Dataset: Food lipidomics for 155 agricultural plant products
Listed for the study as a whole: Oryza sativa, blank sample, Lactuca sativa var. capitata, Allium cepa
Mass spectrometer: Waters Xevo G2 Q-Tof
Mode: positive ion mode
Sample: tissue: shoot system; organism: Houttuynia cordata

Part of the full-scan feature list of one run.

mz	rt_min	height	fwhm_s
217.195	9.09	5.7e2	8
183.151	9.09	5.3e2	8
1395.232	9.09	4.7e2	7
1045.890	9.09	4.5e2	8
709.670	9.09	3.6e2	7
1048.887	9.11	2.1e3	7
715.674	9.11	1.9e3	5
1044.870	9.11	1.3e3	10
748.670	9.11	1.1e3	6
149.936	9.11	7.9e2	9
1013.860	9.11	5.8e2	3
747.670	9.11	5.2e2	4
191.177	9.11	5.1e2	16
972.865	9.11	4.9e2	5
749.708	9.11	3.6e2	10
207.162	9.11	3.2e2	13
990.863	9.11	3.1e2	10
784.575	9.11	2.7e2	9
865.806	9.12	6.6e2	12
755.695	9.12	5.7e2	8
940.823	9.12	4.0e2	3
970.868	9.13	1.2e3	7
1089.913	9.13	4.0e2	2
851.778	9.13	3.4e2	7
392.286	9.14	6.0e2	27
873.577	9.14	5.9e2	9
1083.909	9.14	5.7e2	3
129.103	9.14	4.8e2	7
1021.855	9.14	4.6e2	11
1005.884	9.14	3.6e2	7
824.774	9.14	2.3e3	4
995.862	9.14	1.5e3	1
1077.951	9.14	1.1e3	2
149.025	9.14	1.0e3	23
536.437	9.14	9.1e2	27
1077.905	9.14	8.7e2	3
125.108	9.14	5.2e2	11
782.721	9.14	3.2e2	3
903.825	9.15	1.4e3	2
170.131	9.15	1.2e3	19
